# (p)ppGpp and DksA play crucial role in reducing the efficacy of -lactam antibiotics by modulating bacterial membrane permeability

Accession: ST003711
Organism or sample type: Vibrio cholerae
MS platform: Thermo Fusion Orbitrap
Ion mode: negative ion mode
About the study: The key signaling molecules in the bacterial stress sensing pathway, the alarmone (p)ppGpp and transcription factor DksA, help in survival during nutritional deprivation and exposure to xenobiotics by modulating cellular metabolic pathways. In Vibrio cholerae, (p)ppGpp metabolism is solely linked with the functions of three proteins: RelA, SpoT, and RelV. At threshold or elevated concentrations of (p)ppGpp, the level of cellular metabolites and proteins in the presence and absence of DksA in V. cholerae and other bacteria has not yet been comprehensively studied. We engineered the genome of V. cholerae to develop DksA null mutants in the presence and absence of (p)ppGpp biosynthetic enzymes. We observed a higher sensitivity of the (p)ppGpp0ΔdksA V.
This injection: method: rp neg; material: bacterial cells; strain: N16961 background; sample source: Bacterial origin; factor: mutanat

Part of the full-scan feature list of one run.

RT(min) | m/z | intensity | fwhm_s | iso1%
5.36 | 196.0107 | 9.9e3 | 11 | -
5.36 | 114.9897 | 8.5e3 | 37 | -
5.36 | 199.8869 | 4.6e3 | 71 | -
5.36 | 187.0612 | 3.8e3 | 14 | -
5.36 | 204.9246 | 3.7e3 | 23 | -
5.36 | 456.8615 | 3.6e3 | 30 | -
5.36 | 161.8498 | 3.2e3 | 37 | -
5.36 | 313.9380 | 2.7e3 | 14 | -
5.39 | 100.9334 | 2.6e4 | 19 | -
5.39 | 783.3165 | 1.7e4 | 12 | -
5.39 | 90.9929 | 1.5e4 | 43 | -
5.39 | 292.1305 | 9.5e3 | 11 | -
5.39 | 136.8628 | 8.2e3 | 9 | -
5.39 | 112.0402 | 5.4e3 | 12 | -
5.39 | 146.9872 | 4.4e3 | 12 | -
5.39 | 214.9534 | 3.5e3 | 16 | -
5.39 | 456.8787 | 3.2e3 | 12 | -
5.42 | 116.0351 | 2.8e4 | 36 | -
5.42 | 248.8872 | 4.9e3 | 83 | -
5.42 | 486.9034 | 3.1e3 | 23 | -
5.42 | 317.0068 | 3.0e3 | 48 | -
5.45 | 229.1559 | 3.5e4 | 7 | -
5.45 | 133.0141 | 4.6e3 | 69 | -
5.45 | 367.0520 | 4.6e3 | 16 | -
5.45 | 141.0192 | 4.0e3 | 23 | -
5.45 | 504.8648 | 3.8e3 | 23 | -
5.45 | 90.7736 | 3.3e3 | 11 | -
5.45 | 281.8540 | 2.9e3 | 14 | -
5.48 | 227.1038 | 2.7e4 | 7 | -
5.48 | 112.9990 | 1.7e4 | 48 | -
5.48 | 384.0421 | 6.6e3 | 9 | -
5.48 | 328.1880 | 5.1e3 | 11 | -
5.48 | 375.8440 | 3.9e3 | 27 | -
5.48 | 235.9088 | 3.4e3 | 39 | -
5.51 | 90.9931 | 1.7e4 | 20 | -
5.51 | 90.9951 | 1.2e4 | 53 | -
5.51 | 91.2348 | 6.9e3 | 36 | -
5.51 | 401.8527 | 3.8e3 | 36 | -
5.51 | 146.9828 | 3.8e3 | 11 | -
5.51 | 267.0099 | 3.0e3 | 30 | -
5.54 | 770.1769 | 2.0e4 | 7 | -
5.54 | 346.1622 | 1.3e4 | 12 | -
5.54 | 728.1524 | 1.0e4 | 7 | -
5.54 | 174.8283 | 5.1e3 | 55 | -
5.54 | 244.9856 | 4.3e3 | 28 | -
5.54 | 155.0712 | 4.2e3 | 18 | -
5.54 | 88.9879 | 4.0e3 | 41 | -
5.54 | 302.9911 | 3.6e3 | 16 | -
5.54 | 146.9439 | 3.1e3 | 18 | -
5.54 | 257.9548 | 2.5e3 | 14 | -
5.57 | 558.0548 | 2.1e4 | 9 | 37
5.57 | 316.1516 | 1.4e4 | 14 | -
5.57 | 270.9710 | 5.0e3 | 117 | -
5.57 | 219.0875 | 5.0e3 | 9 | -
5.57 | 196.9439 | 4.2e3 | 44 | -
5.57 | 254.9899 | 3.1e3 | 21 | -
5.60 | 183.0299 | 1.2e4 | 7 | -
5.60 | 207.9761 | 5.0e3 | 62 | -
5.60 | 289.9343 | 4.4e3 | 37 | -
5.60 | 212.9952 | 4.2e3 | 9 | -
5.60 | 191.9310 | 4.2e3 | 18 | -
5.60 | 113.9260 | 4.1e3 | 27 | -
5.60 | 127.0763 | 3.0e3 | 13 | -
5.60 | 377.0054 | 2.9e3 | 14 | -
5.63 | 134.0471 | 3.2e4 | 43 | -
5.63 | 818.8351 | 2.6e4 | 9 | 72
5.63 | 275.9062 | 9.8e3 | 73 | -
5.63 | 192.9934 | 8.1e3 | 113 | -
5.63 | 196.0050 | 7.9e3 | 7 | -
5.63 | 172.0073 | 7.0e3 | 9 | -
5.63 | 324.9428 | 3.8e3 | 37 | -
5.63 | 361.8723 | 3.5e3 | 9 | -
5.66 | 229.0289 | 3.2e4 | 9 | -
5.66 | 330.1672 | 1.1e4 | 9 | -
5.66 | 344.9114 | 4.3e3 | 30 | -
5.69 | 121.9439 | 2.1e4 | 117 | -
5.69 | 360.1779 | 1.3e4 | 7 | -
5.69 | 302.8991 | 5.5e3 | 163 | -
5.69 | 145.9415 | 4.1e3 | 27 | -
5.69 | 271.8349 | 4.1e3 | 21 | -
5.69 | 547.8569 | 4.1e3 | 25 | -
5.69 | 387.8762 | 3.2e3 | 27 | -
5.69 | 320.9038 | 2.6e3 | 12 | -
5.72 | 197.8522 | 7.9e3 | 101 | -
5.72 | 151.0399 | 3.9e3 | 11 | -
5.72 | 313.8807 | 3.6e3 | 7 | -
5.72 | 224.9993 | 3.3e3 | 34 | -
5.72 | 211.9146 | 2.9e3 | 11 | -
5.75 | 480.8863 | 4.7e3 | 9 | -
5.75 | 376.9038 | 4.3e3 | 32 | -
5.75 | 218.9635 | 4.0e3 | 23 | -
5.75 | 184.9502 | 3.9e3 | 18 | -
5.75 | 243.9470 | 3.9e3 | 20 | -
5.75 | 135.0310 | 3.8e3 | 28 | -
5.75 | 255.2332 | 2.9e3 | 7 | -
5.78 | 158.0822 | 1.5e4 | 103 | -
5.78 | 124.0402 | 4.6e3 | 87 | -
5.78 | 88.0120 | 4.1e3 | 34 | -
5.78 | 417.8998 | 4.0e3 | 41 | -
5.78 | 322.8932 | 3.9e3 | 11 | -
5.78 | 323.9006 | 2.9e3 | 11 | -
5.78 | 356.9197 | 2.9e3 | 11 | -
5.81 | 394.5296 | 3.6e4 | 7 | -
5.81 | 808.0775 | 3.4e4 | 9 | -
5.81 | 298.1774 | 1.7e4 | 9 | -
5.81 | 442.5236 | 7.1e3 | 7 | -
5.81 | 452.8499 | 4.1e3 | 16 | -
5.81 | 858.0533 | 4.0e3 | 7 | -
5.81 | 177.0404 | 3.9e3 | 53 | -
5.81 | 548.8738 | 3.3e3 | 16 | -
5.81 | 203.8863 | 2.6e3 | 12 | -
5.84 | 312.1932 | 8.6e3 | 9 | -
5.84 | 146.9828 | 5.0e3 | 53 | -
5.87 | 330.0977 | 3.6e4 | 7 | -
5.87 | 460.8559 | 5.8e3 | 190 | -
5.87 | 125.0243 | 3.8e3 | 66 | -
5.87 | 475.8373 | 3.8e3 | 19 | -
5.87 | 330.8994 | 3.7e3 | 48 | -
5.87 | 302.9911 | 2.9e3 | 12 | -
5.89 | 152.9784 | 2.0e4 | 175 | -
5.89 | 90.9928 | 1.8e4 | 9 | -
5.89 | 267.0100 | 4.5e3 | 28 | -
5.89 | 174.8288 | 4.2e3 | 43 | -
5.89 | 169.0869 | 3.6e3 | 28 | -
5.89 | 159.9863 | 3.2e3 | 7 | -
5.89 | 128.8779 | 3.2e3 | 11 | -
5.92 | 273.0341 | 9.2e3 | 7 | -
5.92 | 136.8629 | 7.5e3 | 7 | -
5.92 | 576.8638 | 4.6e3 | 14 | -
5.92 | 352.9123 | 3.9e3 | 48 | -
5.92 | 361.8725 | 3.8e3 | 23 | -
5.92 | 403.8787 | 3.7e3 | 25 | -
5.92 | 112.0038 | 3.5e3 | 18 | -
5.92 | 536.8843 | 3.0e3 | 23 | -
5.92 | 181.9471 | 2.9e3 | 14 | -
5.95 | 184.9159 | 4.8e3 | 34 | -
5.95 | 306.9243 | 3.3e3 | 76 | -
5.95 | 367.9185 | 3.2e3 | 25 | -
5.98 | 182.0458 | 1.8e4 | 7 | -
5.98 | 91.0143 | 1.7e4 | 62 | -
5.98 | 90.7736 | 6.2e3 | 30 | -
6.01 | 130.9440 | 3.2e4 | 57 | -
6.01 | 592.8371 | 4.0e3 | 44 | -
6.01 | 263.9556 | 3.0e3 | 14 | -
6.01 | 505.8361 | 2.7e3 | 16 | -
6.04 | 314.2087 | 2.6e4 | 7 | -
6.04 | 350.1360 | 5.0e3 | 11 | -
6.04 | 289.9345 | 4.9e3 | 28 | -
6.04 | 126.9791 | 3.8e3 | 37 | -
6.04 | 179.9811 | 3.8e3 | 18 | -
6.04 | 281.8539 | 3.5e3 | 16 | -
6.04 | 268.0441 | 3.5e3 | 11 | -
6.04 | 169.8336 | 3.0e3 | 11 | -
6.07 | 139.0763 | 2.8e4 | 18 | -
6.07 | 134.0470 | 2.8e4 | 9 | -
6.07 | 806.1322 | 1.8e4 | 5 | -
6.07 | 343.8938 | 9.3e3 | 246 | -
6.07 | 114.9896 | 7.2e3 | 27 | -
6.07 | 392.8686 | 6.6e3 | 32 | -
6.07 | 439.5868 | 5.9e3 | 19 | -
6.07 | 388.8914 | 5.7e3 | 144 | -
6.07 | 151.0399 | 4.4e3 | 11 | -
6.07 | 385.8737 | 3.8e3 | 25 | -
6.07 | 262.9119 | 3.4e3 | 34 | -
6.07 | 476.8746 | 3.0e3 | 7 | -
6.10 | 128.9594 | 2.8e4 | 182 | -
6.10 | 112.9990 | 1.3e4 | 9 | -
6.10 | 554.8908 | 4.7e3 | 28 | -
6.10 | 385.8679 | 3.2e3 | 21 | -
6.10 | 303.8964 | 3.2e3 | 12 | -
6.13 | 104.9537 | 2.6e4 | 161 | -
6.13 | 73.0293 | 5.7e3 | 80 | -
6.13 | 324.8810 | 4.3e3 | 35 | -
6.13 | 187.8735 | 3.5e3 | 34 | -
6.13 | 357.8731 | 3.5e3 | 18 | -
6.16 | 103.0399 | 1.5e4 | 287 | -
6.16 | 260.9164 | 9.8e3 | 74 | -
6.16 | 201.0769 | 4.6e3 | 32 | -
6.16 | 115.0147 | 4.4e3 | 66 | -
6.16 | 548.8739 | 2.7e3 | 14 | -
6.19 | 650.8686 | 6.6e3 | 35 | -
6.19 | 191.0137 | 5.4e3 | 18 | -
6.19 | 118.9924 | 4.1e3 | 34 | -
6.19 | 198.9364 | 3.9e3 | 48 | -
6.19 | 640.8399 | 3.5e3 | 9 | -
6.19 | 68.9955 | 3.2e3 | 23 | -
6.22 | 177.9570 | 1.4e4 | 206 | -
6.22 | 136.8629 | 6.9e3 | 16 | -
6.22 | 365.8870 | 5.2e3 | 34 | -
6.22 | 485.8872 | 4.1e3 | 28 | -
6.22 | 201.1132 | 3.4e3 | 14 | -
6.22 | 284.9249 | 3.2e3 | 19 | -
6.22 | 156.0665 | 2.6e3 | 9 | -
6.25 | 598.1609 | 3.6e4 | 7 | -
6.25 | 143.0712 | 1.2e4 | 303 | -
6.25 | 156.0301 | 2.4e3 | 18 | -
6.28 | 388.8740 | 4.2e3 | 34 | -
6.28 | 235.9087 | 4.1e3 | 23 | -
6.28 | 130.9575 | 4.0e3 | 14 | -
6.28 | 146.9437 | 3.4e3 | 16 | -
